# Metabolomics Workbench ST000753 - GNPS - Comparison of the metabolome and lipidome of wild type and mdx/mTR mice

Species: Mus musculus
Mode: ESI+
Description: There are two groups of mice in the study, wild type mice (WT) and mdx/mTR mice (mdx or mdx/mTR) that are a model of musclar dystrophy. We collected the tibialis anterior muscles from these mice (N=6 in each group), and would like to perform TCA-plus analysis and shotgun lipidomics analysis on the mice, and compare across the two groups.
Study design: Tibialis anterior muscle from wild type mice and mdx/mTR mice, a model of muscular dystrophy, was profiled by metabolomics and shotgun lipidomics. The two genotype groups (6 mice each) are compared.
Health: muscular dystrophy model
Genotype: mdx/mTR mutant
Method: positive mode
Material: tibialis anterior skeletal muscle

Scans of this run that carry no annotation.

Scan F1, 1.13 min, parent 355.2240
57.0712|2
59.0616|2
83.0856|1
88.1095|2
98.9856|2
101.0960|2
124.9980|1
133.0607|1
143.0111|3
149.0226|1
199.0732|19
253.1423|1
255.1361|16
263.2007|1
299.1584|9
337.2567|2
338.2775|1
355.2232|100

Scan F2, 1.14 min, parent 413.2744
59.0634|15
101.1073|6
110.9843|3
115.0720|2
133.0675|7
135.0806|3
156.9874|9
162.1145|2
183.1263|2
213.0388|2
213.0562|11
219.1730|3
237.1417|3
245.1248|2
263.1275|3
279.1190|11
313.1405|31
353.2013|5
377.3246|4
381.2953|3
396.3246|6
413.2717|100

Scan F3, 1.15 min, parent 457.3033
59.0628|31
299.1660|1
399.2504|10
457.3045|100

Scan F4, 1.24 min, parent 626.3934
184.0731|18
550.3305|4
568.3410|100
626.3941|17

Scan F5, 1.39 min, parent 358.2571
115.0395|6
193.1245|11
221.1169|13
225.1487|4
249.1862|6
253.1446|20
256.9658|12
277.1815|6
281.2123|33
291.2363|5
309.2040|100
323.2573|5
341.0950|25
341.2721|9
358.2600|32

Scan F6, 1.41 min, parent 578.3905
184.0726|10
451.1638|13
502.3258|4
520.3396|100
561.2728|15

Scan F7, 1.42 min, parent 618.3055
104.1089|2
184.0711|5
319.1960|4
359.1847|1
443.1903|2
455.1818|4
455.3371|2
499.2167|1
499.2409|1
502.2623|4
518.3275|1
542.3428|1
558.2416|2
558.2864|14
559.1605|4
559.2163|2
559.2495|2
618.3105|100

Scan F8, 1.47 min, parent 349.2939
59.0624|4
137.0455|7
179.1413|4
195.1200|10
267.1631|100
282.2562|9
285.1815|5
289.1603|4
308.1881|13
314.2818|7

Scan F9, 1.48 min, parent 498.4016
89.0598|4
133.0856|8
177.1136|4
184.0726|43
185.0767|22
186.0773|16
287.2539|2
327.2049|7
372.9803|5
480.3418|8
481.2656|3
481.3724|50
498.3983|100

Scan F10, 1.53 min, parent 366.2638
88.1132|100
89.0607|4
195.1229|8
349.2939|61
366.2638|34

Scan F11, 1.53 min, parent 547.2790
59.0625|12
104.1078|9
119.0847|5
184.0727|92
185.0774|28
529.3491|29
530.3678|16
530.3953|4
545.6205|5
547.2810|100

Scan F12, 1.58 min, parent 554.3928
184.0726|11
478.3300|6
496.3392|100
554.3917|16

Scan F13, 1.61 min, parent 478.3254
88.1140|2
147.0204|2
165.0283|2
183.0414|3
229.0003|5
321.0445|3
337.2671|2
377.0952|4
379.1120|2
405.1130|3
405.1364|5
419.2614|6
433.1600|7
435.2180|3
436.1709|13
461.1816|37
478.3285|100

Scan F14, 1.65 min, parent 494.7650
88.1117|72
165.0425|22
184.0738|62
228.9952|30
229.0148|35
432.1972|36
435.1623|48
473.3173|25
477.2217|100
477.3545|50
478.3326|25

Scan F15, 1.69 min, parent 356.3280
57.0727|3
59.0633|71
133.0663|3
171.1185|4
189.1289|15
293.2770|3
303.2642|6
306.2536|3
321.2804|35
339.1929|4
339.2896|44
356.3250|100

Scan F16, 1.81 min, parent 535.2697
59.0630|27
104.1080|5
119.0820|9
120.0865|10
229.0017|4
384.1992|4
398.1991|4
476.2178|5
477.2031|9
503.3802|5
518.2679|100

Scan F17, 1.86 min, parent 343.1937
59.0645|3
163.0738|7
301.1428|6
302.1425|53
308.2655|5
326.2661|3
343.1970|100

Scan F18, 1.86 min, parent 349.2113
71.0756|1
137.0464|5
149.0241|1
221.1267|3
235.1432|2
236.1497|11
254.9076|1
289.2086|1
296.9149|1
308.2578|1
314.1308|1
314.1483|1
314.2583|5
314.9268|2
331.2689|1
331.9455|4
332.1396|1
349.2127|100

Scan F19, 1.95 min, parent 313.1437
59.0626|5
91.0549|78
149.0229|100
205.0836|32
235.1425|5
239.0699|13
277.2566|5
281.2451|5
295.2479|6
295.2624|8
296.1907|6
313.1465|73

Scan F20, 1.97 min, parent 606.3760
184.0733|20
447.3415|1
465.3261|14
473.2545|1
473.2809|1
489.2508|1
497.0984|2
518.2824|3
530.3655|2
532.3467|5
546.2719|4
548.3015|6
548.3443|3
548.3713|16
553.3086|1
589.3188|3
604.4341|1
606.3729|100

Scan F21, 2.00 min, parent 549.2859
59.0630|6
119.0860|19
120.0893|7
133.0649|4
263.1278|5
398.2033|7
412.1774|5
490.2429|11
532.2770|100

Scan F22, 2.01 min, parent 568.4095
184.0733|11
492.3448|6
510.3559|100
568.4087|16

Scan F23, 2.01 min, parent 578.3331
88.1122|11
279.1600|3
282.2816|2
337.0198|2
393.1042|2
435.1692|2
437.3366|2
449.1339|2
449.1643|2
457.1895|2
491.2267|2
518.2614|3
518.2879|2
525.8884|2
529.3297|5
533.2589|2
533.2921|5
543.3917|2
548.2930|4
561.2741|2
561.3537|2
578.3392|100

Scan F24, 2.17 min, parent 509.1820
104.1090|4
125.0006|2
184.0723|3
205.0377|1
223.0523|5
271.2030|2
279.1105|3
321.0313|3
323.0308|1
335.1772|3
378.0916|1
379.0982|1
389.1973|1
393.0841|1
397.0558|4
435.1514|4
436.1686|2
449.2029|2
453.1238|12
468.1488|2
492.2205|8
509.1879|100

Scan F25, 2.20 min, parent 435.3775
59.0619|19
117.0120|1
147.0213|2
159.0184|2
165.0322|3
183.0357|3
185.1308|1
229.0008|10
295.2049|1
323.0323|1
339.2987|2
353.1541|1
353.3292|2
377.1977|6
378.1011|3
379.0939|2
379.1145|2
399.3216|1
403.3239|2
417.3376|8
417.3788|1
435.3808|100

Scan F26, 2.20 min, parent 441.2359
59.0627|6
184.0741|5
241.1544|3
279.2237|3
280.2199|12
295.1942|3
299.1839|7
321.2173|3
340.2383|4
340.2679|4
359.2020|2
359.3023|3
381.1862|8
381.2234|6
381.2547|6
381.2735|2
400.2995|4
423.3124|2
424.2379|3
424.3561|7
424.4225|2
441.2383|100

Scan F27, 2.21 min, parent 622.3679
184.0718|88
322.2716|100
323.2740|87
327.0786|7
341.3100|13
463.3359|18
463.3553|6
481.3509|18
506.2886|5
562.2780|7
562.3179|9
587.4191|4
604.3643|29

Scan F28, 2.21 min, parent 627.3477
97.0758|22
139.1257|2
184.0744|1
295.1909|1
301.1424|3
301.2183|1
302.1486|2
327.2278|1
349.2236|1
371.2396|1
567.2719|3
567.4414|1
569.2334|3
569.3411|2
609.3073|1
610.1943|1
610.2394|2
610.2666|4
610.3042|3
610.4332|1
625.3665|1
627.3433|100

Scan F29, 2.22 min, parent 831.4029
531.2827|7
532.2805|16
553.2563|100
831.4050|9

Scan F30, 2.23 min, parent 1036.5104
119.0845|6
531.2753|97
548.3076|46
780.4814|4
976.4876|5
1018.5892|10
1036.5209|100

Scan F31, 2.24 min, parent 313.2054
91.0549|20
149.0235|33
205.0858|11
295.1927|100
313.2068|11

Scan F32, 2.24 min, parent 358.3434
59.0629|100
341.0945|12
358.3431|88

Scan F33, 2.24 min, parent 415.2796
119.0847|7
295.1946|100
355.2182|31
415.2824|32

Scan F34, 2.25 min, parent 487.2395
59.0618|1
133.0401|1
151.0498|3
209.0721|1
217.0985|8
235.1070|18
281.0702|14
301.1516|1
367.2050|1
402.3459|1
410.2277|2
427.2346|2
427.2557|1
430.0951|2
431.1796|1
444.2541|6
446.1223|1
446.1506|1
469.2898|1
470.2840|1
485.6970|1
487.2367|100

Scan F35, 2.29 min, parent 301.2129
57.0720|7
62.0623|65
63.0649|11
71.0870|5
240.2414|5
283.2824|39
284.2667|100
301.2105|54

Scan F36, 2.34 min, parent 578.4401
149.0229|17
205.0861|13
279.1582|31
300.2899|100
578.4399|10

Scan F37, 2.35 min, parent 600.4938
300.2907|43
301.1416|100
301.2926|38
322.2724|42

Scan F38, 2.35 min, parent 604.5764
305.2968|100
322.2711|5
463.3415|8
487.2687|12
487.2897|7
546.3566|31
604.5789|79

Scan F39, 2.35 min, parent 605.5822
306.2977|100
605.5815|63

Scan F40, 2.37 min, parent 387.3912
88.0779|4
88.1129|100
300.2918|12
370.1989|4

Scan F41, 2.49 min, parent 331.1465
91.0555|17
92.0544|7
98.9836|10
149.0258|17
150.0273|22
193.1214|8
205.1050|11
206.0936|6
220.1253|65
223.1439|10
234.1346|10
235.1474|100
239.2381|9
271.9253|8
281.1101|13
281.2627|6
282.2505|32
313.1382|12
313.2745|16
314.1532|23
314.2773|29
331.1452|73

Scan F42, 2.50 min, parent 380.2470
102.1277|100
149.0257|7
170.9928|4
251.0420|6
321.2131|65
322.2188|6
339.1823|8
339.2156|8
363.2926|5
363.3206|9
380.2520|14

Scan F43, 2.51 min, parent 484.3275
312.3140|3
341.3076|7
342.3146|5
343.3126|30
364.2633|2
417.3428|2
423.2857|2
424.2704|5
431.3886|1
449.3595|2
449.3973|5
466.3223|13
484.3282|100

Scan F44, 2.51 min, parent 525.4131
104.1071|23
105.1106|6
124.9994|5
184.0728|100
185.0758|28
342.3059|7
507.3632|66
523.7037|6

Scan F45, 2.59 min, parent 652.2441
184.0729|19
185.0750|7
326.3043|7
579.2311|7
635.2935|100
635.3885|8
637.2944|9
637.3159|4
644.3380|5

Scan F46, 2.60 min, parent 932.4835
581.2407|9
637.3052|100
654.3320|55
932.4829|16

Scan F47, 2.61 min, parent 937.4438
301.1414|36
659.2874|91
937.4404|100

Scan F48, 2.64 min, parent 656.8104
525.1818|7
527.1889|7
581.2441|30
582.2474|9
583.2476|35
637.3054|100
639.3121|97
640.3179|5
648.3000|4
654.3300|14
656.8077|34

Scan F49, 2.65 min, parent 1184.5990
397.2001|5
531.2742|100
548.2971|11
637.3028|11
1184.5984|58

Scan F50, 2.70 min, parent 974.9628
581.2450|11
637.3068|100
638.3088|8
654.3338|22
659.2874|79
966.4545|5
974.9619|96

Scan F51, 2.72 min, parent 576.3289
119.0855|22
133.0655|6
263.1280|9
397.2053|12
411.1829|5
531.2755|100
576.3325|88

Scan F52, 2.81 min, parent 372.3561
59.0626|53
88.1134|4
97.0989|3
123.1195|5
129.0540|3
133.0631|5
157.1017|4
165.0577|3
243.0970|4
283.2595|13
299.1708|12
305.2530|4
309.3105|4
323.2687|5
337.3106|12
355.1091|47
355.2030|7
355.2317|18
355.2707|4
355.3146|17
355.3346|13
372.3582|100

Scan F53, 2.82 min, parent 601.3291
59.0648|3
71.0615|27
89.0628|4
133.0774|1
133.0859|2
221.1460|2
301.1357|6
322.2752|1
415.2548|8
416.2633|7
443.2075|2
481.2147|4
541.2405|5
541.2701|11
566.4417|3
583.4968|4
584.4601|3
592.9223|2
599.5601|2
601.3356|100

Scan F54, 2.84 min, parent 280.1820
121.0278|5
149.0230|100
150.0261|100
205.0866|7
206.0895|20

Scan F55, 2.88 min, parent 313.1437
59.0629|5
65.0418|5
91.0546|88
97.1030|4
149.0226|100
205.0887|27
207.2049|7
212.1240|6
239.0745|7
255.1707|6
281.2454|7
281.2530|5
295.1849|4
296.2286|14
313.1433|69

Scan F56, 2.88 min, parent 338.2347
59.0623|100
60.0657|30
60.0828|20
320.3045|7

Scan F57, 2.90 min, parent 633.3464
59.0626|15
101.1045|4
102.1283|22
103.0892|22
103.1368|2
123.0802|4
184.0777|5
491.2128|8
491.3861|10
492.3818|29
571.1710|11
573.2339|9
573.2693|2
615.4700|2
616.1745|36
633.3392|100

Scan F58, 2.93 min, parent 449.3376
59.0626|36
431.2914|3
431.4145|3
449.3364|100

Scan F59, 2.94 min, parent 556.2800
159.0792|14
175.0137|4
231.0785|4
357.0637|4
373.0937|5
483.1934|10
539.2584|100
556.2776|19

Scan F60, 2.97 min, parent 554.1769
207.0301|7
223.0632|22
266.9991|13
281.0509|17
297.0807|4
355.0701|59
371.1021|100
420.1926|9
519.1373|5
537.1480|8
537.4345|8
554.1802|29

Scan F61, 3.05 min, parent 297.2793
135.1184|6
149.0232|98
150.0268|100
205.0820|6
206.0899|27
280.1626|44
297.2791|23

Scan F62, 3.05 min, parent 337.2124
59.0623|100
225.1471|5
337.2133|58

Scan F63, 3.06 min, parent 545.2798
183.0400|12
229.0017|34
379.1081|14
435.1679|100
545.2795|64
